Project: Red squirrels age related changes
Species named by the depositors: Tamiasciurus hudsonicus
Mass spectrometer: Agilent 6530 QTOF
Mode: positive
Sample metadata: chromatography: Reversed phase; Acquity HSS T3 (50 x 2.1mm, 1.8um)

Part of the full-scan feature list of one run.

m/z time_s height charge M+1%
356.280 1083 9.7e3 1 24
277.143 1083 3.5e3 1 19
143.962 1087 8.1e3 - -
139.966 1087 3.3e3 - -
143.960 1091 8.0e3 - -
331.248 1092 1.3e4 1 18
295.226 1092 4.2e3 1 28
257.117 1092 3.5e3 - -
313.237 1093 4.2e3 1 22
185.104 1093 3.6e3 2 15
489.246 1095 3.3e3 - -
387.253 1096 6.0e3 1 22
409.236 1096 4.4e3 - -
279.158 1098 3.8e3 - -
315.124 1099 1.4e4 1 22
167.014 1099 6.3e3 - -
332.149 1099 5.4e3 - -
239.162 1100 1.8e4 1 14
651.220 1100 8.6e3 1 35
111.117 1100 4.0e3 1 12
199.169 1101 3.7e3 1 17
225.148 1101 6.1e3 - -
195.105 1101 3.1e3 1 19
519.329 1103 3.3e3 1 32
143.992 1103 3.2e3 - -
750.417 1105 7.1e3 2 62
750.666 1105 6.2e3 1 11
750.167 1105 3.7e3 1 71
347.222 1105 3.5e3 - -
186.984 1106 3.3e3 - -
357.205 1108 1.1e4 1 26
583.256 1110 4.3e3 1 42
273.112 1111 4.7e3 - -
195.137 1112 1.2e4 - -
285.104 1113 6.8e3 - -
238.114 1113 5.0e3 - -
254.084 1113 3.6e3 - -
238.112 1114 5.0e3 - -
295.112 1114 3.6e3 1 25
432.239 1115 1.8e4 1 27
460.270 1115 4.7e3 1 37
453.170 1115 3.8e3 1 35
446.254 1116 4.6e3 1 33
142.965 1116 4.0e3 - -
140.994 1118 3.1e3 - -
284.130 1118 3.8e3 - -
317.211 1119 3.4e3 1 26
456.333 1120 7.1e3 1 25
142.966 1122 4.3e3 - -
407.244 1122 4.3e3 1 32
363.214 1123 3.4e3 1 32
582.247 1124 3.1e3 - -
583.755 1125 1.2e4 1 16
605.239 1125 3.1e3 1 38
333.205 1125 1.9e4 1 21
140.991 1128 3.0e3 - -
523.288 1129 5.6e3 1 37
521.269 1129 4.3e3 1 26
281.173 1129 3.3e3 - -
521.274 1130 3.6e3 1 32
448.306 1131 7.3e3 1 39
363.215 1131 3.5e3 1 33
252.131 1132 1.4e4 - -
529.206 1132 4.8e3 1 32
364.085 1132 4.0e3 1 31
461.218 1132 3.8e3 1 35
209.118 1133 1.1e4 - -
152.565 1133 7.0e3 2 24
269.140 1133 6.9e3 1 17
354.079 1133 3.6e3 - -
174.560 1133 8.5e3 2 19
358.296 1134 9.7e3 1 24
237.147 1135 2.0e4 1 19
155.143 1135 7.1e3 1 12
215.164 1135 7.0e3 1 15
149.023 1136 2.0e4 1 10
370.295 1136 5.4e3 - -
144.019 1137 3.0e3 - -
948.067 1138 4.0e3 - -
948.209 1139 3.7e3 - -
295.227 1139 8.4e3 - -
369.199 1139 4.0e3 - -
375.215 1140 1.2e4 1 25
313.238 1140 8.8e3 1 18
143.961 1140 8.1e3 - -
947.928 1140 3.1e3 - -
185.104 1140 5.7e3 2 20
223.206 1141 7.2e3 - -
191.180 1141 1.2e4 1 17
209.190 1141 8.9e3 1 19
135.117 1141 6.4e3 1 17
153.128 1141 5.1e3 - -
381.206 1141 3.5e3 1 28
948.352 1141 3.5e3 - -
829.686 1142 4.3e3 - -
829.558 1142 3.3e3 - -
229.120 1144 7.0e3 - -
343.111 1144 6.9e3 - -
291.095 1144 5.8e3 - -
302.087 1144 5.7e3 - -
